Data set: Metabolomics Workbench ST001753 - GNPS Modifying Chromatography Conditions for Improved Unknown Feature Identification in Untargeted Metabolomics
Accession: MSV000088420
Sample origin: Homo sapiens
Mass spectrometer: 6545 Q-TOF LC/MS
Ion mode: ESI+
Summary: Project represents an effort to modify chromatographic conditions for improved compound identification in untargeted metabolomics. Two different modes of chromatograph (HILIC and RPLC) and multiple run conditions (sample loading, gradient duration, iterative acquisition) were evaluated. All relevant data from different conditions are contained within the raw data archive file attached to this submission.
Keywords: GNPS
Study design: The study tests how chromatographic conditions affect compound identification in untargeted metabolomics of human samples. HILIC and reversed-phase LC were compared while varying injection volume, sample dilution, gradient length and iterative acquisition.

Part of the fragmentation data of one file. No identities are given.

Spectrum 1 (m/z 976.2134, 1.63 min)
315.0779 (14%) 337.0597 (42%) 629.1498 (100%) 630.1510 (11%) 683.0764 (5%)
684.1175 (44%) 685.1011 (12%)

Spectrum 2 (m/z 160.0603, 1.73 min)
42.0269 (50%) 45.0264 (24%) 55.0463 (81%) 56.0416 (100%) 59.0410 (20%)
60.0363 (41%) 60.0725 (50%) 74.0512 (51%) 86.0506 (89%) 101.0498 (37%)

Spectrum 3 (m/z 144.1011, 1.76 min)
42.0254 (5%) 55.0459 (7%) 58.0554 (70%) 59.0630 (15%) 70.0552 (10%)
84.0697 (100%) 85.0164 (10%) 98.0846 (80%) 102.0432 (7%) 129.0668 (5%)

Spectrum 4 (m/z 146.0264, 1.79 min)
56.0393 (9%) 58.9853 (100%) 81.0225 (7%) 84.0689 (14%) 86.0195 (11%)
86.0493 (10%) 87.0312 (11%) 91.0423 (14%) 100.0094 (57%) 100.0998 (15%)

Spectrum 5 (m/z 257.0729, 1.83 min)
70.0558 (62%) 83.0746 (57%) 89.0486 (49%) 94.0520 (55%) 104.0938 (66%)
123.0683 (52%) 124.9873 (100%) 133.0176 (52%) 144.0882 (55%) 239.0468 (50%)

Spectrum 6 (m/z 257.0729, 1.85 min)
74.0492 (37%) 84.0719 (34%) 110.0595 (55%) 124.9858 (30%) 125.0573 (62%)
142.9352 (35%) 152.9762 (54%) 160.0476 (60%) 184.0526 (33%) 239.0501 (100%)

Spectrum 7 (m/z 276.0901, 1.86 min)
56.0391 (46%) 61.0006 (69%) 81.0217 (56%) 84.0325 (46%) 85.0286 (50%)
86.0864 (54%) 110.0468 (100%) 133.0171 (62%) 143.0417 (49%) 164.0580 (58%)

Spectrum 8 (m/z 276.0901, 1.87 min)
55.0343 (53%) 70.0547 (55%) 84.0336 (48%) 85.0190 (56%) 104.0410 (100%)
110.0472 (51%) 127.0123 (46%) 138.0427 (45%) 143.0467 (91%) 182.0667 (49%)

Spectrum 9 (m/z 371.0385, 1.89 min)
118.9981 (92%) 120.9536 (100%) 133.0923 (10%) 147.0984 (7%) 158.0307 (14%)
159.0158 (51%) 165.0422 (9%) 180.9949 (36%) 234.9849 (24%) 251.0830 (10%)

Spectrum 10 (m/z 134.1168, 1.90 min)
42.0252 (7%) 42.0337 (11%) 43.0460 (5%) 44.9714 (8%) 58.0549 (8%)
61.0016 (5%) 86.0851 (100%) 87.0869 (5%) 106.0531 (6%) 116.0944 (10%)

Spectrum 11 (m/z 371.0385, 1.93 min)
97.0174 (23%) 112.0405 (11%) 118.9978 (48%) 120.9539 (100%) 136.0496 (37%)
147.1044 (12%) 159.0131 (42%) 180.9961 (33%) 234.9819 (22%) 255.0073 (11%)

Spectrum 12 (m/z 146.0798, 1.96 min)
41.0304 (7%) 67.0332 (6%) 73.0005 (5%) 82.0550 (8%) 84.0703 (100%)
91.0428 (16%) 100.0654 (12%) 119.0374 (10%) 128.0365 (17%) 128.0559 (7%)
